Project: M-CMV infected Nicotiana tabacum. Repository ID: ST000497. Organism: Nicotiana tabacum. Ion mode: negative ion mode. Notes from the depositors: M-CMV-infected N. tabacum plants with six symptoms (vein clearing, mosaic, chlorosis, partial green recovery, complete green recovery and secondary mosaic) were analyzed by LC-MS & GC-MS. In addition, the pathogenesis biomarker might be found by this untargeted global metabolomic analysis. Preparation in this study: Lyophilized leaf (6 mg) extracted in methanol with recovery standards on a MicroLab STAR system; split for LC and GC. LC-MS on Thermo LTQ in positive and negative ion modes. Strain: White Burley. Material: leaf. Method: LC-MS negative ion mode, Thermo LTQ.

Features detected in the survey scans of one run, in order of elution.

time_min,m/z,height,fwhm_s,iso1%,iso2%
0.88,174.1,7.6e3,3,-,-
0.90,303.9,7.8e3,2,20,10
0.90,260.1,6.6e3,2,-,-
0.95,329.0,1.5e4,2,15,-
1.02,395.1,1.4e4,2,15,9
1.03,197.0,1.7e4,2,9,-
1.07,151.0,4.6e5,2,6,5
1.07,208.9,2.0e4,2,18,22
1.07,343.1,1.1e4,2,30,29
1.07,268.8,9.6e3,2,-,-
1.07,312.6,8.5e3,2,12,9
1.09,148.1,1.1e4,2,-,-
1.11,373.1,6.0e3,2,19,5
1.14,122.0,1.1e4,4,-,-
1.16,100.0,1.0e4,7,-,-
1.18,218.0,2.1e5,1,11,5
1.18,246.8,3.8e4,2,11,-
1.18,309.1,7.0e3,1,29,-
1.19,167.9,6.0e4,1,10,4
1.19,180.0,3.8e4,5,12,-
1.23,150.0,1.3e4,4,-,-
1.24,187.0,6.5e3,2,-,-
1.26,242.1,1.5e4,3,14,-
1.27,244.0,1.8e4,2,13,9
1.33,130.0,6.5e4,2,-,-
1.34,329.0,1.8e4,2,18,4
1.37,243.0,5.5e5,2,10,2
1.37,315.1,3.0e4,2,14,4
1.37,111.0,1.5e4,2,-,-
1.37,304.8,1.4e4,3,-,-
1.37,283.2,1.2e4,2,19,23
1.37,288.9,8.7e3,2,26,14
1.37,488.0,8.0e3,1,-,-
1.38,306.0,3.8e4,3,21,6
1.38,305.0,1.1e4,3,-,-
1.38,342.7,6.0e3,3,-,-
1.38,133.0,7.6e5,2,6,-
1.38,279.1,1.8e4,2,9,28
1.38,377.0,1.2e4,3,25,7
1.38,191.0,8.2e3,2,-,-
1.40,130.1,1.8e5,2,8,-
1.41,341.1,1.0e4,2,19,-
1.42,355.0,1.1e4,2,21,5
1.43,218.0,9.7e4,2,11,2
1.44,237.0,1.5e4,2,11,-
1.45,243.0,4.3e4,2,11,5
1.45,346.1,3.1e4,1,14,2
1.47,216.0,1.2e4,2,-,-
1.47,166.0,7.7e3,2,-,-
1.50,285.2,2.1e4,1,14,4
1.54,501.2,1.4e4,2,28,8
1.58,385.2,6.0e4,2,17,3
1.58,282.0,1.4e4,1,-,-
1.60,134.0,3.4e5,2,9,-
1.60,197.0,4.4e4,2,7,-
1.60,299.1,1.9e4,1,15,-
1.60,355.1,8.6e3,2,-,-
1.61,293.1,9.9e3,2,19,-
1.62,261.0,1.0e4,3,14,26
1.62,353.1,8.1e3,3,17,-
1.62,232.1,9.7e3,2,15,-
1.66,446.2,1.1e4,2,27,-
1.67,293.1,1.9e4,2,15,-
1.67,357.1,7.6e3,3,21,-
1.68,473.3,6.4e3,2,25,-
1.70,369.1,6.6e3,2,19,-
1.70,301.0,6.3e3,2,15,-
1.71,136.0,1.5e4,3,-,-
1.71,146.0,7.3e3,33,-,-
1.71,330.1,2.2e4,2,22,4
1.76,385.2,7.7e3,1,25,-
1.80,343.2,8.4e3,2,16,-
1.80,251.1,1.4e4,2,13,-
1.80,307.1,1.3e4,2,13,5
1.88,354.9,1.2e4,2,23,7
1.91,172.1,1.8e5,2,10,1
1.92,171.1,8.4e4,2,-,-
1.92,170.1,6.1e4,2,-,-
1.92,169.1,1.9e4,2,-,-
1.94,164.0,2.9e5,2,13,-
1.96,337.1,3.4e4,2,17,4
1.96,353.2,6.5e3,2,27,-
2.02,186.0,1.4e4,4,-,-
2.11,129.0,8.0e3,3,-,-
2.15,367.1,1.4e4,1,20,8
2.16,208.1,1.6e6,2,12,2
2.16,417.1,2.9e5,2,24,5
2.16,625.7,6.5e4,1,23,-
2.16,439.3,1.2e4,2,39,10
2.16,648.5,1.0e4,2,52,-
2.16,664.4,9.7e3,2,41,6
2.17,207.1,1.2e5,2,-,-
2.17,416.3,4.7e4,2,-,-
2.17,624.6,1.8e4,2,-,-
2.17,415.4,8.4e3,2,-,-
2.19,203.0,1.3e5,2,13,2
2.30,337.1,1.3e4,2,19,6
2.34,279.1,8.6e3,2,18,-
2.34,307.1,6.7e3,2,18,8
2.41,299.1,1.3e4,2,14,-
2.43,337.1,3.9e4,2,16,4
2.46,421.1,9.5e3,2,21,-
2.50,351.1,2.4e4,2,16,4
2.58,126.1,3.2e4,2,15,-
2.58,467.2,8.0e3,2,24,14
2.59,125.0,6.5e3,3,-,-
2.65,354.6,8.6e3,3,-,-
2.66,354.9,8.7e3,4,-,-
2.69,319.1,2.4e4,2,20,-
2.70,214.0,9.5e3,2,16,13
2.70,275.1,6.1e3,2,19,14
2.75,319.1,2.0e4,2,15,6
2.77,683.1,7.5e3,1,36,-
2.79,472.3,1.2e4,2,22,-
2.83,203.0,8.1e3,4,17,-
2.84,171.0,1.6e4,5,-,-
2.90,146.0,6.7e3,44,-,-
2.92,686.3,1.1e4,2,41,9
2.93,198.0,1.8e6,2,11,-
2.93,200.0,5.8e5,2,11,1
2.93,396.9,1.5e5,2,28,-
2.93,398.9,8.7e4,2,-,-
2.93,419.1,1.4e4,2,20,-
2.93,233.9,8.7e3,2,-,-
2.93,634.2,8.4e3,2,48,-
2.93,620.2,8.2e3,2,32,-
2.93,636.2,7.8e3,2,43,-
2.93,236.0,6.4e3,2,-,-
2.93,618.1,6.1e3,2,55,-
2.93,261.0,6.1e3,2,-,-
2.94,401.0,2.8e4,2,12,7
2.94,92.4,1.6e4,5,-,-
2.94,396.1,1.4e4,4,-,-
2.94,281.8,1.0e4,5,-,-
2.94,421.1,9.1e3,2,14,17
2.94,243.9,8.0e3,2,-,-
2.94,259.5,7.7e3,1,-,-
2.94,600.2,6.7e3,2,29,28
2.94,469.9,7.8e3,2,23,-
2.94,282.0,7.5e3,4,-,-
2.95,269.1,3.2e4,2,19,7
2.96,702.3,4.3e4,2,39,10
2.98,681.1,4.1e4,2,27,11
3.03,716.2,6.2e3,2,39,14
3.04,215.1,1.8e4,2,10,-
3.04,227.1,8.9e3,2,21,-
3.05,188.9,3.2e4,2,10,-
3.05,190.9,2.0e4,2,14,21
3.09,385.2,1.9e4,2,22,-
3.09,716.3,6.1e3,2,41,16
3.09,686.4,6.1e3,2,39,-
3.10,702.3,2.7e4,2,37,9
3.13,146.0,7.4e3,13,-,-
3.14,387.2,2.0e4,2,20,7
3.14,430.9,1.6e4,1,17,9
3.17,488.8,2.1e4,2,19,-
3.18,242.0,4.7e5,2,14,-
3.18,244.0,4.3e5,2,11,1
3.18,486.8,4.4e4,2,35,-
3.18,484.8,2.2e4,2,-,-
3.18,486.1,1.4e4,1,-,-
3.18,509.1,8.3e3,3,25,-
3.23,444.2,7.2e3,2,32,5
3.24,698.3,1.2e4,2,46,18
3.25,535.2,3.0e4,4,29,6
3.26,413.2,9.0e3,2,25,-
3.32,521.1,8.8e3,2,26,-
3.36,821.3,9.1e3,2,40,12
3.45,449.3,1.4e4,2,21,13
3.47,454.9,2.4e4,2,27,7
3.47,411.0,1.2e4,3,21,7
3.50,519.1,8.7e3,2,25,-
3.54,299.2,2.2e4,2,21,5
3.59,147.0,8.7e3,211,-,-
3.61,299.2,9.5e3,2,-,-
3.65,413.2,7.9e3,2,22,-
3.66,821.3,6.7e4,2,48,13
3.67,112.0,2.9e4,143,-,-
3.67,92.3,1.2e4,16,-,-
3.71,481.3,1.4e4,3,25,7
3.82,325.3,8.5e3,2,25,12
3.83,835.4,8.1e4,2,44,13
3.86,369.0,9.8e3,2,23,-
3.95,481.2,1.4e4,6,32,9
3.99,819.3,6.5e3,2,39,-
4.08,242.1,4.0e4,2,18,-
4.15,146.0,7.9e3,73,-,-
4.16,158.1,3.0e6,2,8,1
4.16,204.1,6.9e3,2,-,-
4.16,805.4,1.3e4,2,46,12
4.16,317.3,1.0e4,3,30,-
4.17,327.3,1.2e6,2,18,3
4.17,157.2,3.8e5,3,-,-
4.17,156.3,1.0e5,3,-,-
4.17,92.9,6.0e4,17,-,-
4.17,654.9,5.3e4,2,35,6
4.17,363.1,1.5e4,2,-,-
4.17,349.2,1.0e4,2,25,-
4.17,411.0,8.5e3,2,28,-
4.17,677.4,8.4e3,2,-,-
4.18,155.3,1.8e4,2,-,-
4.18,144.3,7.0e3,7,-,-
4.23,321.2,7.3e3,2,23,-
4.29,329.3,9.5e3,2,23,-
4.29,835.4,8.8e3,2,42,-
4.33,83.0,8.7e3,114,9,-
4.40,329.3,6.7e5,2,18,3
4.40,659.0,2.4e4,1,36,13
4.41,351.2,8.9e3,2,28,-
4.41,413.0,7.9e3,2,17,-
4.43,803.4,5.6e4,2,41,13
4.46,329.3,1.0e5,2,19,3
4.46,353.3,5.9e3,2,32,-
4.47,532.4,7.7e3,2,31,-
4.51,456.4,7.5e3,2,31,-
4.54,311.2,1.6e4,2,22,9
4.56,329.3,1.2e4,2,23,-
4.56,325.2,7.2e3,2,22,-
4.57,522.9,6.0e3,2,34,-
4.60,341.3,5.3e4,2,19,-
4.68,309.2,2.9e4,2,21,-
4.68,92.3,1.0e4,4,-,-
4.74,715.0,8.3e3,2,37,11
4.76,293.2,2.3e5,2,19,3
4.76,377.0,1.1e4,2,24,9
4.76,587.0,8.8e3,2,-,-
4.78,343.3,3.2e4,3,23,-
4.78,305.1,7.2e3,2,-,-
4.83,343.3,1.2e4,3,-,-
4.84,447.3,6.6e3,2,35,-
4.84,311.3,1.5e4,2,-,-
4.88,92.3,1.1e4,9,-,-
4.88,483.0,1.1e4,2,28,-
4.89,197.1,3.9e4,2,16,-
4.89,309.2,2.9e4,2,20,-
4.89,311.3,2.2e4,2,22,-
4.90,423.3,1.1e4,2,19,17
4.94,435.3,1.2e4,2,24,-
4.95,291.2,1.2e4,2,-,-
4.95,277.2,8.6e3,2,-,-
4.97,265.2,6.4e3,2,19,-
4.99,190.2,8.6e5,1,11,1
4.99,226.1,1.4e4,2,-,-
4.99,189.2,1.6e5,3,-,-
4.99,188.3,1.9e4,2,-,-
5.00,291.3,2.5e4,1,28,-
5.00,323.3,1.1e4,2,19,-
5.00,92.3,1.1e4,5,-,-
5.01,171.2,1.2e4,4,-,-
5.01,228.9,6.0e3,49,-,-
5.02,311.3,2.6e4,4,21,-
5.03,309.3,1.4e4,2,27,-
5.03,505.4,9.9e3,2,31,14
5.04,337.2,1.5e4,2,29,13
5.04,250.2,8.1e3,2,-,-
5.06,277.2,1.1e4,2,21,-
5.10,437.3,1.3e4,2,22,10
5.11,365.3,1.2e4,1,27,-
5.12,194.1,9.2e3,2,20,-
5.13,293.3,1.4e5,1,18,3
5.13,291.3,7.1e4,2,14,-
5.15,277.2,1.5e4,2,22,-
5.15,185.1,1.6e4,87,-,-
5.16,607.2,3.2e4,2,29,9
5.20,321.2,3.0e4,2,17,12
5.20,263.3,1.5e4,3,30,-
5.21,295.3,7.8e4,2,22,-
5.21,293.3,6.0e4,2,18,-
5.21,413.0,1.8e4,2,-,-
5.21,193.2,7.0e3,2,-,-
5.21,412.4,6.3e3,3,-,-
5.22,456.8,2.2e4,2,44,-
5.22,277.3,8.8e3,2,-,-
5.22,649.1,7.1e3,2,30,-
5.24,621.2,8.6e4,2,32,9
5.24,222.4,1.5e4,2,-,-
5.26,199.1,1.0e5,2,14,2
5.26,699.2,6.6e3,2,-,-
5.26,323.2,7.0e3,2,27,-
5.27,385.2,2.4e4,2,24,-
5.29,277.3,5.4e4,2,20,-
5.29,338.8,1.3e4,2,-,-
5.29,593.1,9.9e3,2,34,-
5.29,307.3,9.0e3,2,-,-
5.29,249.3,1.4e4,2,-,-
5.29,663.1,1.1e4,2,-,-
5.29,233.2,6.5e3,2,-,-
5.30,265.2,2.0e5,2,14,6
5.30,297.3,6.5e4,2,17,-
5.30,900.9,4.8e4,2,13,6
5.30,299.4,3.1e4,2,16,-
5.30,358.8,2.4e4,2,-,-
5.31,635.1,1.3e5,2,32,8
5.31,321.2,1.3e4,2,23,-
5.31,355.4,7.8e3,5,-,-
5.31,291.2,7.6e3,2,29,-
5.32,250.4,6.0e3,3,-,-
5.32,238.4,1.3e4,2,-,-
5.33,213.2,9.8e6,2,12,1
5.33,815.7,1.4e5,13,45,18
5.33,259.0,2.0e4,2,-,-
5.33,667.4,1.1e4,10,-,-
5.33,520.8,7.4e3,1,-,-
5.33,166.1,6.4e3,86,-,-
5.33,805.4,6.2e3,7,30,-
5.34,151.1,1.7e4,63,-,-
5.35,914.5,7.8e3,10,-,-
5.36,593.3,2.3e4,2,-,-
5.36,309.3,1.6e4,2,-,-
5.36,642.5,1.1e4,3,-,-
5.37,311.3,1.7e5,2,19,8
5.37,372.9,6.9e4,2,18,6
5.37,577.5,1.0e4,2,34,-
5.37,395.0,7.7e3,2,-,-
5.37,643.1,7.7e3,3,-,-
5.38,235.2,1.3e4,2,-,-
5.38,269.3,1.1e4,2,-,-
5.39,593.5,2.3e4,2,32,-
5.39,481.5,6.2e3,2,-,-
5.39,685.6,6.0e3,4,38,-
5.39,431.3,2.1e4,3,44,-
5.39,239.2,6.5e3,2,-,-
5.40,254.4,5.5e6,2,14,2
5.40,253.4,1.2e6,2,-,-
5.40,252.6,2.1e5,2,-,-
5.40,793.7,6.8e4,9,38,18
5.40,510.5,4.7e4,1,-,-
5.40,505.4,2.9e4,2,-,-
5.40,506.6,2.4e4,2,54,-
5.40,913.5,1.4e4,12,-,-
5.40,353.4,1.2e4,2,30,-
5.40,300.3,1.1e4,2,-,-
5.40,942.5,9.9e3,11,-,-
5.40,352.4,7.4e3,2,-,-
5.41,106.8,2.0e4,27,-,-
5.41,251.4,1.0e4,2,-,-
5.41,227.2,1.6e5,2,16,2
5.41,118.0,8.6e3,58,-,-
5.41,655.7,8.1e3,3,-,-
5.42,277.3,1.3e5,2,17,-
5.42,397.3,6.6e3,2,40,-
5.43,595.5,1.5e4,2,35,-
5.43,409.2,8.2e3,3,25,-
5.43,221.3,5.9e3,2,-,-
5.43,325.4,2.8e5,2,22,8
5.43,386.9,8.8e4,2,22,10
5.43,656.6,1.8e4,2,40,-
5.43,770.8,1.1e4,2,55,-
5.43,669.7,8.5e3,2,-,-
5.43,386.0,6.0e3,4,-,-
5.44,293.3,3.2e4,2,15,-
5.44,354.8,7.8e3,2,-,-
5.44,476.5,6.3e3,2,-,-
5.45,379.4,1.4e4,2,25,19
5.45,874.4,7.2e3,8,-,-
5.46,485.2,1.6e4,2,-,-
5.46,775.4,1.3e4,10,-,-
5.46,244.2,9.4e3,2,26,-
5.46,157.1,1.6e4,3,-,-
5.46,301.4,1.4e4,2,21,-
5.46,262.3,6.9e3,3,-,-
5.47,186.1,2.4e4,92,-,-
5.47,271.4,2.1e4,2,23,-
5.47,242.3,2.1e4,4,24,-
5.47,102.0,1.3e4,89,-,-
5.47,270.6,1.3e4,2,-,-
5.47,653.4,1.2e4,2,39,-
5.47,172.4,9.4e3,7,-,-
5.47,455.3,7.3e3,2,-,-
5.48,433.4,4.7e4,4,28,7
5.48,507.4,2.0e4,1,-,-
5.48,269.4,1.3e4,5,-,-
5.48,927.6,7.5e3,11,-,-
5.48,555.5,1.5e4,1,42,-
5.49,481.4,1.2e5,2,34,11
5.49,241.3,4.9e4,2,-,-
5.50,279.4,1.3e5,1,20,-
5.50,339.3,1.1e5,2,24,8
5.50,951.4,1.2e4,5,70,-
5.50,751.4,1.1e4,9,52,-
5.50,670.7,9.7e3,2,-,-
5.50,400.3,8.9e3,3,-,-
5.50,343.2,7.7e3,3,-,-
5.50,715.7,7.4e3,8,-,-
5.51,400.9,4.0e4,2,23,-
5.51,291.3,1.1e4,2,28,-
5.51,675.4,5.7e4,2,29,9
5.51,337.4,8.8e3,2,-,-
5.51,495.5,7.5e3,3,39,-
5.52,205.2,5.9e4,2,19,-
5.52,909.5,1.0e4,15,-,-
5.53,887.3,1.9e4,14,52,29
5.53,485.4,9.6e3,2,-,-
5.53,373.5,8.4e3,5,36,-
5.53,547.0,6.5e3,3,46,-
5.53,331.4,3.2e5,23,24,7
5.53,305.3,2.9e5,2,20,3
5.53,923.6,1.2e5,18,64,-
5.53,712.6,7.8e4,5,42,28
5.53,571.5,2.7e4,2,-,-
